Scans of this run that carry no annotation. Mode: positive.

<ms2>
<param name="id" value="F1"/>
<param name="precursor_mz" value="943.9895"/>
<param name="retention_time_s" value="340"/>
<mz>158.8980 207.0700 213.8084 321.2291 361.1653 366.9272 372.8843 380.8512 490.2553 497.1204 685.2286 810.0329 829.3221 905.1423 943.9980</mz>
<intensity>6 11 5 6 17 6 9 11 10 11 9 11 8 5 100</intensity>
</ms2>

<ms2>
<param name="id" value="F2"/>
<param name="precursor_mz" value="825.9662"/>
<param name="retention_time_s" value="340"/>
<mz>164.9337 182.9324 187.1483 247.0737 261.9170 317.8612 320.9194 367.9986 371.1581 434.9255 449.0822 467.9232 497.2417 537.0153 565.9741 581.9279 583.9272 686.3742 693.9386 695.9634 696.9129 711.9586 758.9652 822.0165 825.9592</mz>
<intensity>9 11 11 8 8 10 7 15 5 9 10 9 11 7 4 6 13 8 7 8 4 10 9 5 100</intensity>
</ms2>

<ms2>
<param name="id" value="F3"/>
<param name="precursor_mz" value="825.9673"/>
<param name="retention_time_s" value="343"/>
<mz>183.0063 227.9220 231.1343 236.9665 241.8985 243.8970 245.8877 261.8141 299.0568 323.1156 330.9008 337.9007 419.1623 449.9122 469.9158 488.9253 493.3342 515.1760 538.6917 545.9389 579.9390 581.9078 581.9548 582.9318 675.9299 741.4029 764.0334 825.9614</mz>
<intensity>12 9 8 14 23 17 28 15 34 17 11 17 13 18 35 14 12 12 11 17 14 13 16 11 15 16 14 100</intensity>
</ms2>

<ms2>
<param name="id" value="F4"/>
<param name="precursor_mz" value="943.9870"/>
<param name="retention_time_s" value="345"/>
<mz>249.0067 322.8625 350.9165 503.0876 505.0445 533.2018 577.5800 663.0056 691.7924 799.4273 849.9406 884.9910 923.0279</mz>
<intensity>78 61 74 85 74 91 28 28 85 100 54 50 39</intensity>
</ms2>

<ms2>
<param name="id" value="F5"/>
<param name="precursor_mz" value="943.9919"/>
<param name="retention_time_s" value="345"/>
<mz>101.0395 111.9093 291.2387 339.9986 403.0999 566.0234 633.9147 664.0378 753.0458 862.0217 865.0562 943.9832</mz>
<intensity>6 10 9 10 4 5 3 3 4 6 4 100</intensity>
</ms2>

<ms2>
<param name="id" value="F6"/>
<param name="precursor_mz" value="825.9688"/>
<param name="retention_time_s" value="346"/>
<mz>98.9817 232.9275 245.9003 247.9255 250.9140 266.8782 267.9893 299.9181 307.8991 320.7591 320.9401 321.9264 337.8938 340.9913 357.9093 359.9041 396.2423 469.9223 491.9882 543.9401 581.9219 581.9612 583.9609 693.9313 709.0013 739.5372 781.4227 825.9637</mz>
<intensity>11 8 19 10 9 16 14 11 11 9 13 12 10 11 14 22 20 18 18 13 19 16 9 8 13 9 11 100</intensity>
</ms2>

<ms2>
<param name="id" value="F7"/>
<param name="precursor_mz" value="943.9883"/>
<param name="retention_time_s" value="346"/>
<mz>158.9714 236.9658 326.9585 332.1882 342.9222 577.1030 586.9929 809.3917 903.0975 943.9955</mz>
<intensity>7 16 7 8 13 12 10 11 14 100</intensity>
</ms2>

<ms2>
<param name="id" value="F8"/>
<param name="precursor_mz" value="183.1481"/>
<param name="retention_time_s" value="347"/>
<mz>131.9738 141.9606 156.1381 159.9691 161.1025 183.1483</mz>
<intensity>26 19 45 100 14 40</intensity>
</ms2>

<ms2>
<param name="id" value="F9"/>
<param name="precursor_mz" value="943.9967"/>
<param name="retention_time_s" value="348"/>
<mz>403.0591 434.7673 754.2859 811.9603 849.1133 867.9600 943.9997</mz>
<intensity>15 9 5 9 10 14 100</intensity>
</ms2>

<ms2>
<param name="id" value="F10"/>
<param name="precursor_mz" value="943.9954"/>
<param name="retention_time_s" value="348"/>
<mz>140.0687 266.8931 299.2059 477.2903 753.0126 859.4313 905.0402 908.9199 916.8707 923.4097 938.5304 943.9963</mz>
<intensity>9 7 8 12 6 7 8 4 10 4 9 100</intensity>
</ms2>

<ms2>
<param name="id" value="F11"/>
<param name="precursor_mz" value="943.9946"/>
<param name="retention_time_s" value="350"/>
<mz>220.9000 287.9794 392.7463 429.1177 436.7980 483.6822 494.1176 507.1732 562.8217 625.4508 721.2022 774.7402 784.7299 834.4778 844.9495 862.1028 899.9844 904.0755 942.2203 943.9975</mz>
<intensity>8 12 11 9 13 10 7 9 8 5 13 4 6 6 12 8 4 10 4 100</intensity>
</ms2>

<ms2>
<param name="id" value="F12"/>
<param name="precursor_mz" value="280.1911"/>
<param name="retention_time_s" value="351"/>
<mz>194.0879 195.0837 224.1273 226.7863 280.1887</mz>
<intensity>4 12 37 2 100</intensity>
</ms2>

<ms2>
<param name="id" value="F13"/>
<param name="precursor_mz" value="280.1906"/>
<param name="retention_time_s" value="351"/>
<mz>117.0934 164.1031 195.0954 224.1273 225.1197 278.1869 280.1892</mz>
<intensity>6 9 9 18 10 5 100</intensity>
</ms2>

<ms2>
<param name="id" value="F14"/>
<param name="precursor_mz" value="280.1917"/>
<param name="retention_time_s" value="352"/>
<mz>172.0957 206.0903 212.9766 224.1299 225.1292 247.0842 254.7959 261.2155 280.1904</mz>
<intensity>8 10 6 12 6 5 4 5 100</intensity>
</ms2>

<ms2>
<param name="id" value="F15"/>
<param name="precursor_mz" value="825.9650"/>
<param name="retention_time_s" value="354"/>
<mz>245.9015 261.0198 263.8835 265.9060 280.8868 295.0598 342.9695 449.8320 449.9209 469.9167 470.9035 490.8889 560.9378 561.9277 565.2041 581.9492 582.9014 586.2418 671.0400 693.9458 695.9514 728.9905 747.0272 759.6511 825.9677</mz>
<intensity>8 12 9 10 15 18 7 13 4 21 12 7 12 19 8 18 11 7 11 22 8 9 11 10 100</intensity>
</ms2>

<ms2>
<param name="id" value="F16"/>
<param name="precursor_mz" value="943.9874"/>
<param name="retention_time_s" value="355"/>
<mz>112.8633 300.9703 327.2072 377.1443 478.7765 506.9743 518.2747 607.6503 620.8714 667.0231 941.7662</mz>
<intensity>73 57 100 80 57 69 71 57 84 86 22</intensity>
</ms2>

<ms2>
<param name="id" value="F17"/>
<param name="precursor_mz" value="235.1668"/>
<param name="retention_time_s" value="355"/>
<mz>152.9498 235.1698</mz>
<intensity>11 100</intensity>
</ms2>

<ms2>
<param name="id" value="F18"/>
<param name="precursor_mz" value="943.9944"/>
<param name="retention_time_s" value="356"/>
<mz>307.7363 311.1186 337.0308 338.3225 428.1227 457.8661 458.3108 843.1245 917.8903 928.4681 943.9839</mz>
<intensity>8 4 10 16 18 7 6 12 8 8 100</intensity>
</ms2>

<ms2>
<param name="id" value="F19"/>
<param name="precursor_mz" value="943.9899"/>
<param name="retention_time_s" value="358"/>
<mz>340.8991 396.1480 852.0238 919.0499 943.9850</mz>
<intensity>18 16 6 5 100</intensity>
</ms2>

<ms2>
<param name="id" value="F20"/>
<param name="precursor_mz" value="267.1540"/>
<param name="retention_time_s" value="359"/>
<mz>138.9085 149.0354 167.1245 245.9677 251.1957 265.2570 267.1514</mz>
<intensity>17 8 8 8 10 18 100</intensity>
</ms2>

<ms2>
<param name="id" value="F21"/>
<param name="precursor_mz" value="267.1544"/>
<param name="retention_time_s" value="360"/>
<mz>95.0755 192.1399 231.2102</mz>
<intensity>97 73 100</intensity>
</ms2>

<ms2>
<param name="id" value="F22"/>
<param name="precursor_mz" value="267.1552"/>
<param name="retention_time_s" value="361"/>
<mz>222.0178 251.2016 267.1557</mz>
<intensity>12 16 100</intensity>
</ms2>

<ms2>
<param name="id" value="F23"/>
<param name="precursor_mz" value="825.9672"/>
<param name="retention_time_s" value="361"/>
<mz>176.9616 191.9574 250.9003 256.9804 259.9436 263.8965 265.9097 279.1591 306.1432 353.6886 357.7641 385.1772 426.0431 451.9007 469.9098 471.9146 512.9865 565.9327 631.0249 644.0051 684.9357 693.9496 696.8192 760.3823 825.9656</mz>
<intensity>11 8 10 11 11 14 11 12 9 3 5 9 6 10 3 9 9 5 8 4 7 20 9 10 100</intensity>
</ms2>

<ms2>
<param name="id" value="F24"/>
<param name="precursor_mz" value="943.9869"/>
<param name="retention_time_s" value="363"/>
<mz>283.1542 302.0504 450.2657 453.9256 486.8724 725.1099 881.0397 941.6564 943.9903</mz>
<intensity>7 12 9 12 8 7 3 5 100</intensity>
</ms2>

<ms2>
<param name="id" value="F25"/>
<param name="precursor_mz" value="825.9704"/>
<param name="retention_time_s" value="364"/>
<mz>243.8951 245.8933 266.8933 337.8999 352.9886 355.7544 360.8991 385.3061 434.8151 447.9082 449.9146 476.1982 577.9700 581.9332 589.0363 616.1028 673.9316 677.9947 693.9482 695.9360 822.0307</mz>
<intensity>75 71 22 34 65 37 41 68 50 44 100 71 54 51 46 50 38 76 62 35 44</intensity>
</ms2>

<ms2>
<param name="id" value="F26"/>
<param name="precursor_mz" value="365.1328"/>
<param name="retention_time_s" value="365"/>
<mz>130.9956 204.8299 305.2458 315.9208 319.0096 320.2563 363.2507</mz>
<intensity>35 100 55 56 80 43 35</intensity>
</ms2>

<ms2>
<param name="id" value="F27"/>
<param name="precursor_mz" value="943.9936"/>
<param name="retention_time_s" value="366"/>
<mz>178.8989 262.9616 477.1724 479.0350 479.6656 480.8400 616.9522 743.9766 773.8785 804.4164 894.7109</mz>
<intensity>100 81 70 81 32 94 72 49 70 38 53</intensity>
</ms2>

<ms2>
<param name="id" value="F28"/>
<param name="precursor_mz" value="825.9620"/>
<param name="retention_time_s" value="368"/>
<mz>227.9263 245.8934 246.9156 260.9025 263.9052 272.9448 299.9346 309.2014 355.9125 385.1822 409.9643 421.9254 449.0655 484.0793 488.2479 497.2317 552.5184 579.9382 581.9185 641.0029 659.0139 693.9724 694.9359 748.3115 823.5911</mz>
<intensity>49 66 73 44 55 100 67 59 48 64 47 67 30 55 59 44 70 45 58 40 33 59 53 25 23</intensity>
</ms2>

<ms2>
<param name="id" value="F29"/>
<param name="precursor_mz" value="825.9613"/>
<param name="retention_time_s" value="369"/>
<mz>138.9133 143.0850 263.8972 268.9014 342.9346 365.1326 366.1349 407.3138 445.2645 447.9116 469.1970 545.0641 581.8929 581.9211 582.9341 622.6931 678.9787 693.9370 783.0089 790.0001 791.9881</mz>
<intensity>100 74 63 68 32 38 54 53 60 46 53 69 81 81 26 37 28 28 60 31 47</intensity>
</ms2>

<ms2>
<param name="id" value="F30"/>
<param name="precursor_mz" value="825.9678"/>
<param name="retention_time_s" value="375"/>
<mz>166.0582 255.0667 272.9292 353.9669 358.8847 429.9324 462.7543 470.8911 490.9059 561.9279 581.8268 581.9230 584.8751 637.8627 693.9606 822.0270 825.9641</mz>
<intensity>19 15 14 13 10 14 8 13 11 10 15 18 11 9 16 10 100</intensity>
</ms2>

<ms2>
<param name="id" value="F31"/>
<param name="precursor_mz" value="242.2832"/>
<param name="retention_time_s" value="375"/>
<mz>241.1494 242.1478 242.2445 242.2845</mz>
<intensity>8 13 10 100</intensity>
</ms2>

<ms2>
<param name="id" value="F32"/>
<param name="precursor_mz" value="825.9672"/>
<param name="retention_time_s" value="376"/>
<mz>165.0132 180.9101 216.9384 217.0266 263.8977 266.8728 317.9071 335.9003 336.8850 360.9312 380.8708 407.0798 429.8601 467.9103 470.9000 493.8336 543.9501 545.9482 579.3562 581.8469 581.9390 621.0645 623.3735 673.9345 677.9415 693.9393 741.0223 825.9586</mz>
<intensity>17 7 7 9 11 16 9 7 11 9 15 8 9 7 9 8 9 9 7 9 11 8 11 11 9 20 8 100</intensity>
</ms2>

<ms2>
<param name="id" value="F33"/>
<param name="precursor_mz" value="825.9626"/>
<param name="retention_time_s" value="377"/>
<mz>195.1025 241.1406 256.9358 272.9299 279.1541 295.0794 299.9360 321.9362 335.0893 336.1658 337.8907 354.1409 417.8869 427.2731 457.9599 459.9690 495.9119 505.2749 523.8162 565.9635 579.9291 581.9327 633.0529 671.9690 693.9442 712.9556 721.9200 825.9625</mz>
<intensity>24 14 30 16 8 13 14 19 14 14 23 15 11 15 9 13 12 18 13 16 13 15 10 13 18 10 11 100</intensity>
</ms2>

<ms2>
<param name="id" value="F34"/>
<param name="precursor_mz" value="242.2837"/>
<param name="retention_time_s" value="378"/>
<mz>201.1833 220.9803 222.9391 242.2867</mz>
<intensity>5 12 13 100</intensity>
</ms2>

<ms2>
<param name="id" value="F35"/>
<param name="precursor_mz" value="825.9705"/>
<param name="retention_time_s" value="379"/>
<mz>177.1158 177.9456 229.9205 231.9528 238.9512 244.8781 245.8847 277.8594 284.8969 320.9092 356.9143 371.0967 374.1436 469.9321 490.8638 499.9424 521.8981 546.9785 563.8997 583.0037 583.9456 584.9131 613.0927 645.9254 678.0045 789.9957 822.0349 825.9685</mz>
<intensity>11 10 14 15 8 8 9 11 7 8 13 15 8 27 13 10 12 12 8 10 7 6 5 15 9 23 14 100</intensity>
</ms2>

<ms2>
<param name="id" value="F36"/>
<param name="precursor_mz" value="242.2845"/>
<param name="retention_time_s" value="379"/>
<mz>158.0467 171.1119 183.1733 193.0769 201.1837 226.1010</mz>
<intensity>84 88 72 100 79 86</intensity>
</ms2>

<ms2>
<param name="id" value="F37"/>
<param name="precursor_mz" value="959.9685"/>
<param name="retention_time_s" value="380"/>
<mz>287.0158 319.1522 343.0317 406.2433 501.1893 517.0121 581.8538 635.0044 662.3624 677.0081 695.9178 712.8320 743.0879 774.6812 823.3265 915.1929 924.6206 938.1708 957.9799 958.0550 959.9614</mz>
<intensity>22 13 9 17 10 12 12 10 7 13 12 13 9 7 5 9 8 10 19 23 100</intensity>
</ms2>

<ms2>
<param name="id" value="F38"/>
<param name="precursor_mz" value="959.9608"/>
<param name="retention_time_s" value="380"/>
<mz>194.9618 234.8528 339.1576 355.9109 442.6891 446.9195 455.1018 488.8599 491.5714 501.1648 506.9015 626.1110 627.0076 646.9194 699.2297 767.4514 788.9815 825.9791 827.6178 958.0125 959.9739</mz>
<intensity>12 11 12 9 8 9 11 8 4 13 8 8 10 10 11 16 12 12 9 14 100</intensity>
</ms2>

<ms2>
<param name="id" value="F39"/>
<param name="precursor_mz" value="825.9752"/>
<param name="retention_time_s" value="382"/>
<mz>95.0114 138.9064 243.9315 245.8844 247.8892 274.9444 280.9011 341.9355 342.9161 342.9593 358.8813 421.8169 543.9680 545.8680 545.9665 577.9899 579.9754 583.9335 584.9536 643.9362 644.9725 711.1671 711.9584 720.8863 764.8750</mz>
<intensity>100 42 35 65 65 47 32 36 32 41 28 40 44 17 38 48 15 64 42 36 32 27 42 78 64</intensity>
</ms2>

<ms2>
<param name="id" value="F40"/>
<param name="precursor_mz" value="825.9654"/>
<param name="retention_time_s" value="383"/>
<mz>232.9252 245.8839 248.1166 263.9074 264.8876 317.9207 319.9280 335.8981 337.9133 337.9547 355.9209 357.8603 373.1523 449.9149 451.9063 458.2886 471.9202 496.2414 498.6807 514.9858 537.1165 543.9090 601.8455 756.4774 786.9694 822.0313 824.0333 825.9579</mz>
<intensity>13 20 12 13 15 11 11 16 13 19 9 10 10 9 9 7 11 9 10 10 11 9 17 10 9 15 10 100</intensity>
</ms2>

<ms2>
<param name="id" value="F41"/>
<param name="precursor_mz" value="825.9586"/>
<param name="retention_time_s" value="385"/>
<mz>162.0514 232.9242 272.9546 273.9131 276.9121 327.1711 355.2093 375.9219 376.9212 400.7664 423.9213 561.9402 579.9202 581.9515 586.9285 588.1386 657.9514 693.9423 825.9602</mz>
<intensity>14 9 12 12 15 10 7 14 9 10 9 11 13 8 13 9 7 17 100</intensity>
</ms2>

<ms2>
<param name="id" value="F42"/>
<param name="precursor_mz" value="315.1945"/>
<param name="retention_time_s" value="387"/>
<mz>149.0526 196.8641 256.8348 308.2014 313.2499 315.1899</mz>
<intensity>17 17 12 13 5 100</intensity>
</ms2>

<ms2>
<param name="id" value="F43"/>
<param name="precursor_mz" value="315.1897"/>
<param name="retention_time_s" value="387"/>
<mz>177.0964 254.9221 255.2101 269.0371 278.2535 315.1919</mz>
<intensity>11 6 7 6 6 100</intensity>
</ms2>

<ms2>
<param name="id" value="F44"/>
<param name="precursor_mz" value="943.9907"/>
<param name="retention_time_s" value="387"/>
<mz>304.7763 325.2451 415.0836 588.0555 682.3406 728.6702 814.8989 943.9971</mz>
<intensity>7 8 8 13 10 4 12 100</intensity>
</ms2>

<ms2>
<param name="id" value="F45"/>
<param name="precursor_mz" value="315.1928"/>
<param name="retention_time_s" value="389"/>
<mz>250.9359 265.2564 313.2147 315.1907</mz>
<intensity>11 8 12 100</intensity>
</ms2>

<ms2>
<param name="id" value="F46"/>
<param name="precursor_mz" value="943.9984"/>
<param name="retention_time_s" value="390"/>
<mz>199.9757 208.0689 348.9311 414.9938 423.1356 430.9734 435.3363 465.1708 567.8968 651.0931 927.3992 943.9919</mz>
<intensity>10 9 6 5 6 3 7 6 9 9 6 100</intensity>
</ms2>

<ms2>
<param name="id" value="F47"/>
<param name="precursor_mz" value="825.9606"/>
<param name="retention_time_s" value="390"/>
<mz>186.1221 227.0423 231.9115 232.8927 247.8966 265.2608 333.9116 337.9064 339.9418 355.9083 357.8967 368.8192 433.9418 444.7892 449.9218 525.8596 526.7538 581.8592 581.9382 582.1108 582.9084 583.8627 663.3152 693.9325 694.9280 823.0148 823.5892 825.9689</mz>
<intensity>10 13 9 10 9 5 5 8 14 11 16 12 11 5 7 6 7 7 20 8 10 6 12 18 6 8 12 100</intensity>
</ms2>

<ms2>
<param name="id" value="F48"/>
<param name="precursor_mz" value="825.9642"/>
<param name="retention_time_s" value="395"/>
<mz>205.1857 228.9161 238.9495 253.9363 263.8957 302.0436 337.2198 337.8942 339.9546 357.8981 393.8307 433.9760 467.9332 469.8631 469.9087 527.6708 552.4881 581.9472 583.0745 590.3093 643.9477 693.9432 702.6037 767.4723 789.9731 825.9623</mz>
<intensity>13 15 7 8 11 16 12 9 16 15 10 12 6 9 25 5 8 23 15 5 8 32 7 5 15 100</intensity>
</ms2>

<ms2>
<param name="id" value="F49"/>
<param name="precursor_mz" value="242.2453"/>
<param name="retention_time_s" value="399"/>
<mz>149.9834 242.2470</mz>
<intensity>11 100</intensity>
</ms2>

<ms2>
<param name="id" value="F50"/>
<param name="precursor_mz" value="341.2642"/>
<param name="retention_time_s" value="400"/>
<mz>301.0617 317.1692 339.2476 341.2632</mz>
<intensity>11 8 50 100</intensity>
</ms2>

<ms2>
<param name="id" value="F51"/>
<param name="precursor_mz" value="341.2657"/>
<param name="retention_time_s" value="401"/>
<mz>201.1189 221.1156 321.2707 339.2481 341.2649</mz>
<intensity>5 5 1 21 100</intensity>
</ms2>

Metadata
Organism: Staphylococcus aureus
Instrument: maXis
Material: bacterial isolate extract
Clinical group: atopic dermatitis
Extract: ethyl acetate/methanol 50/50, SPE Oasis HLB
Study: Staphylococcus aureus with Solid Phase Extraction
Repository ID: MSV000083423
